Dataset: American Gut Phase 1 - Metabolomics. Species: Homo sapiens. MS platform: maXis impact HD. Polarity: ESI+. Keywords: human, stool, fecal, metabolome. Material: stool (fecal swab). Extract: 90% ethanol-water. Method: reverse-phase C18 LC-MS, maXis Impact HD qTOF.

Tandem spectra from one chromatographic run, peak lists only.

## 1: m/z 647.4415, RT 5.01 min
strong (>30%): 171.137
medium (5-30%): 647.439 629.413 172.140 89.059 133.083 630.407

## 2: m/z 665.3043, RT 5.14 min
strong (>30%): 339.290
medium (5-30%): 650.216 155.009 229.046 340.288 335.163 651.226 133.088 247.061 663.402 171.117 321.147 493.286 647.284 338.277 648.305 367.188 665.298

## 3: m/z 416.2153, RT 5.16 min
strong (>30%): 119.085
medium (5-30%): 135.079 120.088 416.209 341.194
weak (<5%): 409.153

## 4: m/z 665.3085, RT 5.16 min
strong (>30%): 339.287
medium (5-30%): 340.295 155.010 648.213 650.199 663.269 662.264 665.310 133.085 225.008 289.113 663.436 247.061 357.154 193.024 289.166 177.105 243.173

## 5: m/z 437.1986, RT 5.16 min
strong (>30%): 437.195 297.242
medium (5-30%): 149.095 285.237 391.149 409.161 298.242 155.007 145.061 410.166 261.000 276.999 98.985 216.070 187.152 109.104 266.247 303.137

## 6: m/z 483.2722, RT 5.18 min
strong (>30%): 311.259
medium (5-30%): 312.260 312.289 155.009 481.241 247.061 449.313
weak (<5%): 432.187 299.256 309.257 146.061 481.277

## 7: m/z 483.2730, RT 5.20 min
strong (>30%): 311.258
medium (5-30%): 312.269 312.289 481.238 109.100 299.258
weak (<5%): 121.101 313.264 447.251 481.284

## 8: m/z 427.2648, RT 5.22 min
strong (>30%): 285.243
medium (5-30%): 286.247 408.250 254.247 427.265 216.061 409.261 365.209

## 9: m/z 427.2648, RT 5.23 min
strong (>30%): 285.243
medium (5-30%): 408.251 286.248 427.264 254.249 365.208
weak (<5%): 409.254 216.064

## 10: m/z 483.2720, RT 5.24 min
strong (>30%): 311.259
medium (5-30%): 312.262 312.291 155.011 95.084 299.257 467.313 379.230 447.253
weak (<5%): 480.351

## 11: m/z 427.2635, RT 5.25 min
strong (>30%): 285.241
medium (5-30%): 365.214 254.248 286.244 408.250 216.063
weak (<5%): 425.250 425.366 427.265 121.101

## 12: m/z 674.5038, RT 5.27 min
strong (>30%): 674.511 117.091 175.133 657.469
medium (5-30%): 233.175 131.074 671.290 189.114 234.182 658.473 119.086 135.100 155.103 570.366 553.674 145.099 285.221 580.584

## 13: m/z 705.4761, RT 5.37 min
strong (>30%): 357.281
medium (5-30%): 358.285 373.278 674.180 123.078 405.156 359.287 215.182 161.128
weak (<5%): 423.176 243.207 287.182 229.191 289.209 195.138 391.199 119.090 369.131

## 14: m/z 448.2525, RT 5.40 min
strong (>30%): 311.258 448.252
medium (5-30%): 444.140 419.181 280.261 309.241 434.264 295.014 388.230 132.010 423.178 249.180 426.138 387.147 216.063 146.029 329.199 381.091

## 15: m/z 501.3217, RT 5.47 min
strong (>30%): 483.311 501.324 313.274 498.239
medium (5-30%): 171.134 326.277 485.321 498.354 409.311 438.217 175.145 259.204 435.151 261.181 455.326 215.143 187.151 484.303

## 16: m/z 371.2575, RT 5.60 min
strong (>30%): 121.064
medium (5-30%): 353.246 147.079 335.238 219.175 161.095 122.067 201.165 237.188 249.183 135.081 173.095 336.239 354.249
weak (<5%): 159.078 175.146 229.158 175.115

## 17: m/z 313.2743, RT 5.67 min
strong (>30%): 313.275
medium (5-30%): 189.132 97.099 102.946
weak (<5%): 195.177 256.166 257.250 268.112 306.160 89.063 297.147 120.081 175.114 141.037 173.153 193.193 87.039 121.101

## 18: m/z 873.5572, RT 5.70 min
strong (>30%): 776.575 781.529 777.578
medium (5-30%): 177.109 133.085 89.059 782.533 778.579 313.270 221.137 117.090 301.274 759.543
weak (<5%): 353.222 309.190 265.171

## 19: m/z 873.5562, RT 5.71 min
strong (>30%): 776.573 781.525 777.581
medium (5-30%): 133.087 782.534 778.579 89.058 177.114 759.537 760.558
weak (<5%): 454.294

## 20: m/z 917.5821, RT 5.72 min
strong (>30%): 820.601 825.554 821.603
medium (5-30%): 826.562 822.602 133.085 177.110 803.564 257.249 313.275 89.057 221.138 677.977 825.480 466.297 175.098
weak (<5%): 169.193 901.578

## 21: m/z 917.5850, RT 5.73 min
strong (>30%): 820.600 825.557 821.604
medium (5-30%): 826.563 133.085 177.111 822.606 213.222 900.559 905.517 257.251
weak (<5%): 89.060 313.268 321.932 117.087 129.071 467.297 265.155

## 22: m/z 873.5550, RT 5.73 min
strong (>30%): 776.576 781.526 777.580
medium (5-30%): 133.084 782.529 257.240 778.579 856.532 177.115 759.549 870.426 89.059 87.042 221.135
weak (<5%): 760.572 872.026 466.292 213.221

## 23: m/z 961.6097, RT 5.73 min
strong (>30%): 864.628 869.582 865.630
medium (5-30%): 133.085 870.592 866.634 454.292 257.243 177.111 847.596 313.275 213.223 134.087 944.555 466.290
weak (<5%): 864.434 944.599 113.130

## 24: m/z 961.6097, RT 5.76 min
strong (>30%): 454.292 869.580 864.625 313.273 865.628
medium (5-30%): 455.292 133.086 870.588 177.111 314.278 89.059 301.274 847.594 429.312 393.233 436.286 866.618 282.281

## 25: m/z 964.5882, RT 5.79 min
strong (>30%): 454.293 869.578 313.275 864.625
medium (5-30%): 455.296 865.632 870.580 314.279 436.286 872.587 871.594 866.626 429.318 133.084
weak (<5%): 282.281 456.297

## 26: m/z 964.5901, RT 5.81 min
strong (>30%): 869.582 454.292 864.622 313.276 870.586
medium (5-30%): 865.628 455.299 866.619 133.084 314.276 436.292 89.058 177.111 480.313 871.586 339.294 131.084 456.303

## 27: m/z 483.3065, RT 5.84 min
strong (>30%): 339.290 340.293
medium (5-30%): 483.312 341.296 480.308

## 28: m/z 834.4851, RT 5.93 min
strong (>30%): 737.503 738.507
medium (5-30%): 739.508 733.546

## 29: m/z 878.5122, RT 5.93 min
strong (>30%): 781.530 782.533
medium (5-30%): 777.573 783.538
weak (<5%): 778.582

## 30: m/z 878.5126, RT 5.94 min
strong (>30%): 781.529 782.535
medium (5-30%): 777.578 783.538 778.586

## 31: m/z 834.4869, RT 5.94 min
strong (>30%): 737.503 738.506
medium (5-30%): 739.510 733.545

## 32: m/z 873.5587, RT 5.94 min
strong (>30%): 776.573 781.531 777.576
medium (5-30%): 782.531 133.086 778.576 89.059 177.113 759.536 257.249
weak (<5%): 779.585

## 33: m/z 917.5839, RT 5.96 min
strong (>30%): 820.599 825.554 821.604
medium (5-30%): 826.558 822.606 133.086 89.059 177.111 803.571
weak (<5%): 213.225 301.278 900.548 914.449 221.136

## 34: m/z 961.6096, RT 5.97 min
strong (>30%): 869.580 864.626 865.631
medium (5-30%): 870.584 133.085 177.112 847.601 866.633 944.585 89.059 848.627 480.310
weak (<5%): 257.250 223.152

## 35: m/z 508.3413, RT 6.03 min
strong (>30%): 339.291 508.339 452.217 457.305 133.086 505.346 505.280 89.058
medium (5-30%): 210.111 221.155 247.242 415.181 177.110 465.827 151.110 453.341 155.101 83.047

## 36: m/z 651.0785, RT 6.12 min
strong (>30%): 133.085 89.059 177.111 651.082 247.205
medium (5-30%): 121.064 291.230 649.431 221.135 645.067 87.043 649.094 645.399 155.098 85.100 643.751 102.067 643.422

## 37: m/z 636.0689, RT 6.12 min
strong (>30%): 133.085 89.059 177.111 221.135 247.204 291.232 636.070
medium (5-30%): 121.063 85.100 634.416 630.732 155.098 124.081 127.146 630.396 87.043 131.070 165.088

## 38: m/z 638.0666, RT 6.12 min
strong (>30%): 133.085 89.058 636.069 177.111 636.405 221.135 247.205
medium (5-30%): 291.229 121.064 630.727 199.124 630.392 87.042 124.079 634.753 85.100 165.090 188.102

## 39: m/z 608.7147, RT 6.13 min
strong (>30%): 133.085 89.058 177.111 606.716 607.052 85.099 221.136 121.063
medium (5-30%): 247.203 291.230 87.042 601.038 407.201 210.116 188.101 127.147 144.075 601.709

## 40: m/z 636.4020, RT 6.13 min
strong (>30%): 89.058 133.084 177.110 636.404 247.203
medium (5-30%): 291.228 87.042 634.751 630.724 221.138 124.079 121.063 634.416 155.097 85.100 243.148 451.226 147.079

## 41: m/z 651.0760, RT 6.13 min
strong (>30%): 133.085 89.058 177.110 651.077 649.089 221.136 247.203 291.229
medium (5-30%): 649.425 645.407 87.043 85.099 643.418 166.088 175.094 495.248 645.070 165.088

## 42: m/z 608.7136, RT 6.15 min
strong (>30%): 133.084 89.058 177.111 607.052 221.136 606.717 121.063
medium (5-30%): 291.229 85.100 247.203 124.080 601.376 87.042 311.200 451.226 155.098 601.039 166.089

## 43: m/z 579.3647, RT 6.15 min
strong (>30%): 133.084 89.058 177.111
medium (5-30%): 221.135 291.229 121.062 85.100 577.364 247.204 127.146 165.089 210.116 87.042 571.687 131.069 155.098 146.093 199.124

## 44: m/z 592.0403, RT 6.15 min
strong (>30%): 133.084 89.058 177.111 85.100
medium (5-30%): 221.137 592.041 247.205 121.063 127.147 291.230 199.124 87.042 166.089 124.079 165.091 243.148 131.069 80.054

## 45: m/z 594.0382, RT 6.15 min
strong (>30%): 133.084 89.058 177.110 594.029 592.040 85.099 221.137
medium (5-30%): 247.203 586.366 291.230 265.164 121.064 592.374 166.089 199.124 243.150 127.146 155.097

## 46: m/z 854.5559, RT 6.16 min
strong (>30%): 854.558 133.084 89.058
medium (5-30%): 247.205 177.111 291.229 87.042 846.051 846.541 121.065 144.075 221.137 847.048 451.229 155.097 248.209
weak (<5%): 165.091 85.099

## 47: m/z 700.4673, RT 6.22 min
strong (>30%): 227.200 700.467
medium (5-30%): 133.085 89.059 228.203 685.471 177.112 691.957 247.206 692.455
weak (<5%): 291.232

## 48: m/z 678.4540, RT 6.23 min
strong (>30%): 678.455 133.085 89.059
medium (5-30%): 669.941 177.113 670.441 247.204 672.421 291.231 672.920 87.043 670.948 407.202 221.138 85.100 121.064 147.081 165.090

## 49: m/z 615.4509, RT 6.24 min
strong (>30%): 227.200
medium (5-30%): 615.450 133.085 597.420 228.203 89.059 612.416 177.112 612.916 598.424 603.901 221.138 291.230
weak (<5%): 606.379 613.419

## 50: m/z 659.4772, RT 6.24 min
strong (>30%): 227.200
medium (5-30%): 659.476 656.442 133.085 228.204 89.059 641.447 656.943 177.111 647.926
weak (<5%): 657.446 291.230 221.139 642.451 247.205

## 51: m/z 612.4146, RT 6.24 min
strong (>30%): 227.200
medium (5-30%): 228.204 597.420 133.085 89.059 612.415 603.903

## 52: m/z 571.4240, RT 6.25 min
strong (>30%): 227.200
medium (5-30%): 228.204 553.395 571.424 133.085 89.059
weak (<5%): 177.111 554.400

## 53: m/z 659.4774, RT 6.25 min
strong (>30%): 227.200
medium (5-30%): 659.476 228.204 133.085 89.059 641.448 656.443 656.944 177.112

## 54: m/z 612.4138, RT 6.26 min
strong (>30%): 227.200
medium (5-30%): 597.420 228.203 133.085 89.059 612.416

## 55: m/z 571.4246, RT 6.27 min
strong (>30%): 227.200
medium (5-30%): 553.394 571.423 228.203 133.085 554.398 89.059 177.111

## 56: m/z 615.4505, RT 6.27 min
strong (>30%): 227.200
medium (5-30%): 615.452 228.204 597.421 133.085 89.059 177.111
weak (<5%): 598.424 612.414

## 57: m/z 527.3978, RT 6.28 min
strong (>30%): 227.200
medium (5-30%): 509.367 228.203 133.085 527.397 89.059
weak (<5%): 510.373

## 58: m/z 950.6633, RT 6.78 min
strong (>30%): 255.232 950.675
medium (5-30%): 89.060 283.267 133.085 256.235 947.567
weak (<5%): 948.477 177.111 933.633 947.454 247.202

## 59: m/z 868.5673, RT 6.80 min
strong (>30%): 868.571
medium (5-30%): 864.619 865.553 255.230 133.084
weak (<5%): 865.486 866.562 257.239 256.233 89.058 177.114 639.361 247.201 134.089 217.146 221.137 866.061 105.071

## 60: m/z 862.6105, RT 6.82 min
strong (>30%): 255.232 862.608
medium (5-30%): 256.234 89.060 133.086
weak (<5%): 177.110

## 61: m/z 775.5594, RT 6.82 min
strong (>30%): 255.231
medium (5-30%): 775.562 256.233 133.087 89.060 757.530

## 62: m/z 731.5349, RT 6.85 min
strong (>30%): 255.232 731.535
medium (5-30%): 256.235 713.506 89.059 133.085
weak (<5%): 714.513

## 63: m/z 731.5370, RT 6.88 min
strong (>30%): 255.232
medium (5-30%): 731.533 256.235 713.505 377.265 89.058 133.085
weak (<5%): 177.117

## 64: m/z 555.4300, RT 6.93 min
strong (>30%): 255.232
medium (5-30%): 537.400 256.235 555.432 538.403

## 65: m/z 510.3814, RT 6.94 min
strong (>30%): 142.026 255.232 369.351
medium (5-30%): 493.373 256.234 370.357
weak (<5%): 147.116 494.379

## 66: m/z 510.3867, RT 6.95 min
strong (>30%): 142.026 255.231 369.352
medium (5-30%): 493.375 370.355 256.236 494.375 147.117

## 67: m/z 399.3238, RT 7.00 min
strong (>30%): 121.063 147.080 397.273 277.255 161.095 215.149 255.159 381.315 247.242 397.247
medium (5-30%): 109.097 248.247 255.126 241.160 327.295 237.159 99.079 325.277

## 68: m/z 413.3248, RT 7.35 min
strong (>30%): 413.321
medium (5-30%): 411.362 147.117 403.291 411.474 175.147 179.184 393.366 104.054 271.234 411.299
weak (<5%): 145.119 151.076 191.108 271.207 103.040 177.176 274.261

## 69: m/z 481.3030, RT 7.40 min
strong (>30%): 481.308 283.264
medium (5-30%): 283.226 479.329 139.080 177.110 479.360 276.154 97.093 479.231 287.195 351.225 373.769 133.093 151.095 146.092 284.247 232.132

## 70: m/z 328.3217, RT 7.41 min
strong (>30%): 326.378 328.317
medium (5-30%): 186.221 109.102 123.119 326.331 79.051 129.102 310.314 198.860 312.097 202.074 221.012 81.065 176.122 234.135 245.144 287.302

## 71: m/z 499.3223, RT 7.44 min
strong (>30%): 499.325 114.053
medium (5-30%): 483.347 203.088 497.343
weak (<5%): 283.262 240.176 496.407 221.142 95.071 212.130 133.086 454.395 261.251 294.189 497.538 110.063 383.253

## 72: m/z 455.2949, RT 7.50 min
strong (>30%): 455.299
medium (5-30%): 109.099 437.352 98.985 329.233 187.148 231.212 80.055 189.173 299.219 185.126 215.174 375.724 134.089 141.130 322.279 419.837 453.265

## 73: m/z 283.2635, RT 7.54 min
strong (>30%): 283.265
medium (5-30%): 100.117 281.302
weak (<5%): 86.041 222.221 237.977 147.112 141.157 99.120 242.242 112.122 214.249 126.135 255.058 109.098

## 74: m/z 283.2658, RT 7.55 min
strong (>30%): 283.263
medium (5-30%): 231.804 97.101 85.097
weak (<5%): 111.119 243.247 149.132 179.142 187.109 83.086 135.103 272.217
